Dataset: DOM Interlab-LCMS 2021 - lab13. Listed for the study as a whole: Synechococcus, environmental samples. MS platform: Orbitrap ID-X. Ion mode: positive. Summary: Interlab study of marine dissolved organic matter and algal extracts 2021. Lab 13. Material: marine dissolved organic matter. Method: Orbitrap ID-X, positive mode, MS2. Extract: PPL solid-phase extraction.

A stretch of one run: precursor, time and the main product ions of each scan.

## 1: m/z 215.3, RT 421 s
              m/z RelativeIntensity
===================================
             55.1                 3
             79.1                57
             81.1                 3
             81.2                18
             85.1                 3
             91.1                15
             95.2                25
             99.1                68
            105.2                25
            109.2                23
            119.2                41
            123.2                59
            133.2                61
            137.2                87
            151.2                40
            151.3                62
            165.3               100
            179.3                41
            183.3                15

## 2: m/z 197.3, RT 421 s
              m/z RelativeIntensity
===================================
             55.1                 8
             79.1                16
             81.1                 4
             81.2                14
             85.1                10
             91.1                13
             93.2                18
             95.1                12
             95.2                19
            105.2                15
            119.2                22
            121.2               100
            123.2                53
            133.2                17
            137.2                77
            151.3                13
            156.3                10
            165.3                72
            179.3                15

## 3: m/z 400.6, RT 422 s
              m/z RelativeIntensity
===================================
            287.4                 7
            305.4                 6
            305.4                 8
            319.5                 6
            323.4                 5
            333.5                 8
            337.5                 6
            337.5                 6
            347.5                 9
            351.5                 8
            351.5                 7
            365.5                 9
            365.5                18
            383.5                 8
            383.5                11
            400.6               100

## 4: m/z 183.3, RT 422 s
              m/z RelativeIntensity
===================================
             67.1                 7
             71.1                32
             79.1                32
             81.1                 4
             81.2                 6
             91.1                 5
             95.1                 5
             95.2                21
             99.1               100
            105.2                12
            109.2                 8
            114.1                 3
            119.2                16
            123.2                65
            137.2                34
            151.2                19
            165.3                50
            183.3                16

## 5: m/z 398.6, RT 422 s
              m/z RelativeIntensity
===================================
            277.4                37
            287.4                38
            305.4                51
            305.4                40
            319.5                44
            323.4                34
            333.4                45
            333.5                49
            337.5                46
            347.5                46
            351.5                58
            351.5                41
            365.5                59
            365.5               100
            383.5                72
            383.5                62

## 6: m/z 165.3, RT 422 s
              m/z RelativeIntensity
===================================
             55.1                16
             67.1                 9
             79.1                16
             81.1                 6
             81.2                 8
             85.1                 4
             91.1                23
             93.2                19
             95.1                19
             95.2                10
            105.2                14
            109.2                 5
            119.2                20
            121.2               100
            123.2                37
            137.2                37
            147.2                 9
            165.3                44
            165.3                16

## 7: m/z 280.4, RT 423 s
              m/z RelativeIntensity
===================================
            109.2                30
            111.2                28
            119.2                30
            135.2                29
            139.2               100
            161.3                28
            163.2                43
            177.3                60
            191.3                39
            191.3                33
            205.3                48
            205.3                31
            223.3                52
            233.3                29
            251.3                43
            265.4                31

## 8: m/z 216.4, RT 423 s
              m/z RelativeIntensity
===================================
             75.9                 4
             93.2                17
             95.2                17
             99.1                25
            100.9                 4
            105.2                17
            114.2                18
            121.2                36
            123.2                27
            124.2                31
            135.3                21
            146.8                 5
            146.9                 8
            146.9                 5
            152.2                21
            163.3                40
            166.3                18
            174.2                 5
            175.3                23
            181.3               100
            199.3                19
            216.4                28

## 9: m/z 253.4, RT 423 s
              m/z RelativeIntensity
===================================
            133.2                 7
            134.2                 4
            145.2                 2
            147.2                 5
            161.2                45
            173.5                 1
            189.3                 8
            193.3                 3
            193.3                17
            194.3                16
            221.3                23
            253.4               100

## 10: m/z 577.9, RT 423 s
              m/z RelativeIntensity
===================================
             73.1                18
             80.1                15
             87.1                21
             89.1                88
            117.2                44
            118.2                 7
            131.2                 7
            133.2               100
            173.5                28
            173.5                 9
            177.3                30
            199.3                15
            199.8                 9
            221.4                23
            229.9                 6
            300.5                 6
            560.8                 7
            569.4                 6
            577.8                13
            577.8                12
            577.8                 7
            577.9                19

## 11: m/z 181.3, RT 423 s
              m/z RelativeIntensity
===================================
             55.1                52
             57.0                10
             58.0                 7
             79.1                35
             81.2                22
             93.2                67
             95.2                25
             99.1                 7
            105.2                24
            107.2                45
            117.1                19
            121.2                20
            121.2               100
            123.2                36
            125.2                60
            135.2                25
            135.3                28
            140.1                 9
            153.2                28
            163.3                47
            181.3                36
            181.3                40

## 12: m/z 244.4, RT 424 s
              m/z RelativeIntensity
===================================
             99.1                 6
            107.2                 8
            115.2                 4
            121.2                 6
            127.2                 6
            145.2                14
            155.2                18
            163.3                12
            169.3                 5
            173.3                40
            181.3                 9
            191.3               100
            194.3                 6
            209.3                37
            227.4                69
            244.4                 5
            244.4                39

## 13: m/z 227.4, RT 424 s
              m/z RelativeIntensity
===================================
             67.1                 7
             79.1                 8
             95.1                 7
             99.1                 7
            107.2                14
            121.2                12
            131.2                 9
            145.2                21
            149.2                 7
            155.2                32
            163.3                13
            173.3                49
            181.3                 9
            191.3               100
            209.3                17
            227.4                19

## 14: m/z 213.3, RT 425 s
              m/z RelativeIntensity
===================================
             55.1                30
             55.1                 7
             67.1                 6
             79.1                20
             81.2                 9
             85.1                 6
             91.1                 7
             93.2                18
            107.2                43
            111.2                 6
            117.2                 7
            121.2                10
            125.2                74
            135.2                21
            153.2               100
            163.2                14
            181.3                21
            199.3                12

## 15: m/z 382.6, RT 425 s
              m/z RelativeIntensity
===================================
            189.3                64
            287.4                42
            301.4                46
            305.4                30
            305.4                41
            319.4                30
            319.5                50
            329.5                33
            347.5                34
            347.5                89
            350.5                32
            365.5                38
            365.5               100
            382.5                40
            382.6                43
            382.6                57
            382.7                17

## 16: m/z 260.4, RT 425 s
              m/z RelativeIntensity
===================================
             55.1                10
            104.2                30
            113.2                18
            115.2                72
            123.2                16
            165.3                46
            169.3                16
            173.1                 4
            173.5                15
            183.3               100
            193.3                80
            200.3                15
            211.3                21
            225.3                49
            228.3                31
            243.4                32
            260.4                17
            260.4                19
            260.5                18

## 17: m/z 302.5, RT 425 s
              m/z RelativeIntensity
===================================
             74.1                10
            109.2                 9
            123.2                 9
            135.2                80
            165.3                 9
            184.4                24
            185.4                53
            189.3                 8
            207.3                12
            253.4                10
            267.4                17
            267.4                 9
            285.4                 9
            302.5                67
            302.5               100
            302.5                14

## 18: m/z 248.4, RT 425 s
              m/z RelativeIntensity
===================================
             55.1                 7
             85.0                16
             93.2                10
            105.2                 6
            107.2                15
            125.2                33
            135.2                 8
            144.1                 6
            153.2               100
            181.3                26
            188.3                 8
            188.3                 6
            189.2                 7
            189.3                10
            199.3                23
            207.3                 9
            213.3                24
            217.3                11
            231.3                 4
            248.4                26
            248.4                10
            248.4                 9

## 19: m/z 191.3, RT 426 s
              m/z RelativeIntensity
===================================
             55.1                 4
             91.1                15
             93.2                13
            106.1                36
            107.2                14
            117.2                17
            131.2                35
            135.2                12
            145.2                40
            149.2                21
            150.1                12
            155.2                23
            163.2                17
            163.3                23
            173.3                39
            173.5                19
            191.3                27
            191.3               100
            191.3                13

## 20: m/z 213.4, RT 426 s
              m/z RelativeIntensity
===================================
             55.1                29
             79.1                31
             81.2                19
             85.0                 7
             85.1                 9
             93.2                34
             97.2                18
            107.2                54
            119.2                23
            121.2                53
            123.2                27
            125.2                73
            135.2                26
            139.2                26
            145.2                18
            146.8                 3
            146.9                 4
            153.2               100
            163.3                21
            181.3                23
            181.3                16

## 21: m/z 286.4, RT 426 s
              m/z RelativeIntensity
===================================
             69.1                 7
             95.2                14
            104.2                99
            109.2                15
            137.2                52
            139.2                18
            155.3                 7
            165.3               100
            173.5                 6
            226.4                 6
            240.4                14
            254.4                18
            268.4                19
            269.4                 9
            286.4                29
            286.5                 9
            286.5                14

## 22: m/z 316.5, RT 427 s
              m/z RelativeIntensity
===================================
            111.2                 8
            189.3                44
            203.3                26
            207.3                21
            213.3                 7
            221.3                16
            231.3                54
            235.4                 7
            249.4               100
            250.4                 7
            263.4                18
            267.4                47
            281.4                30
            299.4                16
            316.5                 7
            316.5                61

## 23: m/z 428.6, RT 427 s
              m/z RelativeIntensity
===================================
            273.4                24
            287.4                24
            315.4                32
            333.5                42
            347.5                34
            351.5                27
            361.5                46
            365.5                38
            375.5                46
            379.5                47
            393.5                26
            393.5               100
            393.6                23
            411.5                27
            411.6                71
            428.6                33
            428.7                14

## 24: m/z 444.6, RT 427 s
              m/z RelativeIntensity
===================================
            273.4                29
            287.4                28
            301.4                37
            319.4                15
            319.4                32
            333.5                47
            347.5                27
            351.5                54
            361.5                50
            365.5                29
            365.5                35
            379.5                66
            383.6                31
            393.5                64
            397.5                51
            411.5                35
            411.6               100

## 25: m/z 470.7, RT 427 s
              m/z RelativeIntensity
===================================
            329.5                24
            357.5                30
            361.5                25
            375.5                45
            385.5                25
            389.5                36
            403.5                40
            417.6                38
            417.6                31
            421.6                44
            435.6                26
            435.6               100
            435.6                38
            436.6                29
            453.6                27
            453.6                59
            453.7                19
            470.7                33

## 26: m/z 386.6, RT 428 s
              m/z RelativeIntensity
===================================
            231.3                35
            245.4                29
            263.4                27
            273.4                40
            277.3                13
            277.4                30
            291.4                65
            305.4                38
            309.4                37
            319.4                42
            323.5                38
            333.5                35
            337.5                56
            351.5               100
            351.5                27
            369.5                63
            386.6                42
            386.7                23

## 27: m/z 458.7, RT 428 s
              m/z RelativeIntensity
===================================
            317.5                21
            331.4                25
            345.5                36
            363.5                37
            373.5                29
            377.5                32
            381.5                22
            391.5                23
            391.5                56
            395.6                26
            405.6                44
            409.6                54
            423.5                31
            423.6               100
            423.6                21
            441.6                45
            458.7                17
            458.7                23
            458.7                18

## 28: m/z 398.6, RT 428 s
              m/z RelativeIntensity
===================================
            257.4                26
            275.4                29
            285.4                33
            289.4                26
            303.4                48
            317.5                40
            321.5                41
            331.4                38
            335.5                50
            345.5                34
            349.5                59
            363.5               100
            363.5                34
            381.5                94
            398.6                47
            398.6                34
            398.7                14
            398.7                34

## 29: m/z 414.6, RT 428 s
              m/z RelativeIntensity
===================================
            261.4                31
            275.4                28
            289.4                33
            303.4                43
            321.5                52
            331.4                32
            335.4                27
            335.5                34
            339.5                30
            349.5                57
            353.5                37
            363.5                50
            367.5                48
            381.5                38
            381.5               100
            399.6                53

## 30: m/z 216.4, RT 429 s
              m/z RelativeIntensity
===================================
             69.1                10
             93.2                16
             95.2                10
            107.2                 9
            121.2                33
            123.2                42
            135.3                25
            145.2                 8
            152.3                 8
            153.3                 9
            163.3                32
            173.5                 8
            181.3               100
            198.3                32
            199.3                11
            216.4                 8

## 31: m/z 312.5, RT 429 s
              m/z RelativeIntensity
===================================
            164.2                38
            175.2                35
            189.3                32
            207.3                31
            220.3                73
            235.3                35
            249.4                30
            253.4                32
            263.4                34
            276.4                69
            277.4                32
            277.4                48
            280.4                34
            295.4                36
            295.4                40
            312.5                97
            312.5               100

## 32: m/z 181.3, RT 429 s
              m/z RelativeIntensity
===================================
             55.1                 4
             67.1                 9
             71.1                10
             79.1                13
             81.2                 9
             93.2                46
             95.2                24
            105.2                14
            107.2                22
            109.2                26
            117.1                 6
            119.2                12
            121.2                97
            123.2               100
            135.3                18
            140.1                 6
            145.2                11
            163.3                46
            181.3                54

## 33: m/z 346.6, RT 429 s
              m/z RelativeIntensity
===================================
            140.2                46
            153.2                41
            158.3               100
            176.3                61
            233.3                43
            251.3                53
            269.4                34
            273.3                21
            279.4                35
            283.4                36
            293.4                48
            297.4                37
            311.4                53
            311.5                47
            315.4                23
            346.5                40
            346.5                59
            346.6                82

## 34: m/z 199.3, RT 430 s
              m/z RelativeIntensity
===================================
             55.1                 9
             56.0                 6
             71.1                17
             74.2                21
             79.1                20
             81.2                22
             93.2                47
             95.2                35
             97.2                22
            107.2                30
            109.2                32
            115.1                10
            121.2               100
            123.2                84
            135.3                40
            136.1                 5
            139.2                 5
            139.2                20
            153.3                17
            159.1                 6
            163.3                66
            181.3                89

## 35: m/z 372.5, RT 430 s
              m/z RelativeIntensity
===================================
            217.3                16
            231.3                19
            249.4                18
            259.4                16
            263.4                17
            277.4                30
            291.4                17
            295.4                22
            305.4                24
            309.4                26
            323.4                31
            337.5                53
            337.5                32
            355.5                37
            372.6                57
            372.6               100

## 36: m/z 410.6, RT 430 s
              m/z RelativeIntensity
===================================
            273.4                23
            287.4                28
            301.4                23
            315.4                40
            329.5                30
            333.5                37
            343.5                28
            347.5                43
            357.5                25
            361.5                36
            375.5                79
            375.6                33
            393.5               100
            393.6                30
            410.6                24
            410.6                65
            410.7                25

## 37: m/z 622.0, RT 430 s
              m/z RelativeIntensity
===================================
             87.1                28
             89.1               100
             95.1                 8
            117.2                54
            118.2                 7
            125.2                 8
            133.2                67
            155.3                12
            173.5                30
            173.5                17
            177.3                33
            217.3                 7
            221.4                18
            243.4                12
            251.9                 7
            463.7                 6
            587.8                 8
            587.8                12
            613.5                 6
            621.9                15
            621.9                 8
            622.0                13

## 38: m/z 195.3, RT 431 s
              m/z RelativeIntensity
===================================
             71.1                49
             73.0                16
             79.1                49
             89.1                37
             91.1                35
             93.2                70
             95.1                93
             95.2                65
             99.1                39
            107.2                52
            114.1                29
            119.2                43
            121.2                58
            132.1                18
            135.2                28
            135.2                53
            135.3               100
            137.2                46
            155.1                14
            163.2                14
            177.3                43
            195.3                44

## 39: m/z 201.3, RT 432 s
              m/z RelativeIntensity
===================================
             67.1                 4
             79.1                10
             81.2                15
             95.2                34
            105.2                23
            123.2               100
            133.2                 6
            141.2                 3
            151.2                78
            183.3                 6

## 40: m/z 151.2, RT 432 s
              m/z RelativeIntensity
===================================
             55.1                 4
             67.1                15
             79.1                10
             81.2                 8
             91.1                 3
             93.2                 5
             95.1                 4
             95.2                21
            105.2                29
            123.2               100
            133.2                 3
            151.2                13

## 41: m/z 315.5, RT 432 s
              m/z RelativeIntensity
===================================
             61.1                 4
             69.1                 7
             81.2                11
             83.2                 5
             87.1                 4
             93.2                 5
             95.2                14
             97.2                 7
            105.2                 7
            107.2                 5
            109.2                12
            115.2                 3
            119.1                 6
            119.2                 9
            123.2                 6
            131.1                 5
            133.2                 6
            143.2                12
            165.3                 7
            167.2                 6
            189.4                11
            315.5               100

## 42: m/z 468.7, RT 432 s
              m/z RelativeIntensity
===================================
            173.5                37
            373.5                41
            373.5                31
            387.5                38
            391.5                31
            401.5                39
            401.6                32
            405.6                31
            415.6                44
            419.5                42
            419.6                31
            433.6                70
            433.6               100
            433.7                16
            434.6                36
            451.6                66
            451.6                75
            468.7                33
            468.7                40
            468.7                27

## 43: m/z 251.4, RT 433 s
              m/z RelativeIntensity
===================================
             55.1                 9
             59.1                64
            107.2                25
            111.2                61
            131.2                26
            135.2                 8
            149.2                23
            163.2                27
            163.3                30
            173.3                30
            175.2                26
            177.2                11
            177.3                61
            191.3                23
            191.3               100
            209.3                37
            219.3                51
            233.3                34
            251.4                46

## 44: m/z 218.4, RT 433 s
              m/z RelativeIntensity
===================================
             63.1                13
             81.2                 8
             95.2                10
             96.2                16
            105.2                 9
            106.2                15
            123.2                22
            124.2                61
            131.2                 7
            151.2                16
            152.2               100
            159.2                11
            159.3                 9
            173.3                 9
            184.3                31
            191.3                 7
            202.3                16

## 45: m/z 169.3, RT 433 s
              m/z RelativeIntensity
===================================
             55.1                 5
             55.1                 8
             67.1                24
             79.1                36
             81.2                40
             95.1                18
             95.2                66
            105.2                20
            109.2                37
            123.2               100
            125.2                 8
            127.2                 9
            137.2                 9
            141.2                14
            151.2                25
            169.2                 5
            169.3                29
            169.3                20

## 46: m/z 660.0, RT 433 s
              m/z RelativeIntensity
===================================
             99.1                 2
            109.2                 2
            146.8                 2
            159.2                 2
            163.2                 2
            171.2                 2
            173.5                 3
            176.3                10
            177.3                 2
            177.3                 2
            191.3                 2
            201.3                 2
            206.3                 3
            345.5                 2
            547.7                 2
            557.7                 2
            561.8                 2
            574.7                 2
            585.9                20
            586.9                 7
            659.9                 5
            660.0               100

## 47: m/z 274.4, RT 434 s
              m/z RelativeIntensity
===================================
            107.2                29
            109.2                28
            111.2                 6
            153.2                14
            165.3               100
            167.2                58
            168.3                23
            173.5                13
            179.3                11
            200.3                13
            207.3                12
            225.3                26
            239.4                31
            274.4                 7
            274.5                11
            274.5                15

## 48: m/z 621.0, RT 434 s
              m/z RelativeIntensity
===================================
             89.1                 6
            117.2               100
            118.2                 5
            133.2                 5
            161.2                11
            173.5                16
            620.9                 7
            620.9                 3
            621.0                33

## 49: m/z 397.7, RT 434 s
              m/z RelativeIntensity
===================================
            257.4                 4
            279.5                50
            280.5                 7
            297.5                26
            298.6                 5
            303.4                 7
            317.5                 5
            321.5                 4
            331.4                 4
            335.5                 6
            345.5                 4
            349.5                 6
            363.5                15
            363.5                 6
            379.6                14
            381.5                15
            397.7               100

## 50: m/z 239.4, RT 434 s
              m/z RelativeIntensity
===================================
             81.1                 6
             85.1                 7
            107.2               100
            109.2                54
            119.2                10
            123.2                 4
            123.2                 9
            133.2                13
            137.2                 8
            161.3                17
            165.3                70
            167.2                59
            179.2                14
            179.3                37
            193.3                12
            207.3                12
            221.3                10
            239.3                21
            239.4                13

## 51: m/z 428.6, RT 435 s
              m/z RelativeIntensity
===================================
            273.4                26
            287.4                31
            301.4                24
            315.4                35
            319.4                26
            333.5                43
            347.5                45
            351.5                40
            361.5                58
            365.5                48
            375.5                47
            379.5                60
            393.5                28
            393.5               100
            393.6                28
            411.6                79
            428.7                44
            428.7                17

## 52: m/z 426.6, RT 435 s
              m/z RelativeIntensity
===================================
            331.4                47
            331.5                35
            345.5                39
            345.5                33
            349.5                39
            359.5                40
            363.5                54
            373.5                36
            373.5                35
            377.5                69
            391.5               100
            391.6                81
            394.5                35
            409.6                96
            409.6                53
            426.6                59
            426.7                82

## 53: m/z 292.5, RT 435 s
              m/z RelativeIntensity
===================================
             58.1                13
             91.1                48
            139.2                 4
            173.3                 3
            200.4                31
            201.3                 2
            201.3                 4
            215.3                 4
            233.3                 3
            233.3                 5
            247.4                 3
            251.3                 2
            261.4                 4
            275.4                 4
            292.4                 3
            292.4                 3
            292.5                 9
            292.5               100
            292.6                 3

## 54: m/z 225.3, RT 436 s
              m/z RelativeIntensity
===================================
             55.1                 4
             69.1                 2
             85.0                 2
            107.2                 5
            109.2                 6
            119.2                12
            123.2                 2
            123.2                 6
            137.2                 6
            137.2                 7
            147.2                23
            161.3                 7
            165.3                45
            179.3                10
            193.3                 8
            207.3                 8
            225.3               100
            225.4                 5
            225.4                 6
            225.4                 6

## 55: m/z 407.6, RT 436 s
              m/z RelativeIntensity
===================================
            269.4                25
            287.4                25
            301.4                25
            329.5                42
            345.5                27
            373.5                29
            373.5                52
            375.5                27
            376.5                39
            389.5                36
            390.5                37
            391.5                47
            391.6                51
            407.5                85
            407.6               100
            407.6                30
            407.7                19

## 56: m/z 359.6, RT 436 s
              m/z RelativeIntensity
===================================
            205.3                11
            210.4                16
            219.3                12
            247.3                13
            251.3                10
            265.4                20
            283.4                12
            293.4                17
            297.4                15
            311.4                24
            325.4                27
            325.5                10
            343.5                15
            359.5                12
            359.6                61
            359.6               100

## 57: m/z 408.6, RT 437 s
              m/z RelativeIntensity
===================================
            313.5                 6
            327.5                 4
            331.4                 5
            345.5                10
            345.5                 6
            359.5                 5
            373.5                 6
            373.5                 8
            376.5                 5
            377.5                 7
            390.5                 4
            391.5                11
            391.6                11
            408.6                13
            408.6                 7
            408.6               100
            408.7                 3

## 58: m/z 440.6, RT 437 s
              m/z RelativeIntensity
===================================
             71.1                 4
            103.1               100
            113.1                56
            131.2                18
            163.2                40
            173.5                 4
            243.3                24
            261.3                 8
            293.4                11
            327.4                 4
            345.5                 7
            359.5                 6
            363.5                 5
            373.5                 5
            377.5                 6
            387.5                 5
            387.6                 4
            391.5                 7
            405.6                11
            405.6                 6
            423.6                13
            440.6                 6

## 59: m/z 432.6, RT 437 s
              m/z RelativeIntensity
===================================
            259.4                25
            277.4                33
            291.4                26
            305.4                38
            319.4                39
            323.4                26
            337.5                53
            351.5                34
            365.5                66
            369.5                33
            379.5                40
            383.5                54
            397.5                90
            397.6                31
            415.6                29
            432.6                44
            432.7               100
            432.7                39

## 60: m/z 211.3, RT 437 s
              m/z RelativeIntensity
===================================
             55.1                29
             57.1                36
             81.2                28
             85.1                 4
             91.1                23
             93.2                35
             95.1                26
             95.2                31
            105.2                28
            107.2                42
            109.2                25
            111.2                24
            111.2                37
            115.1                 5
            123.2                 4
            147.3                48
            151.3                31
            165.3                49
            183.3                85
            211.3               100
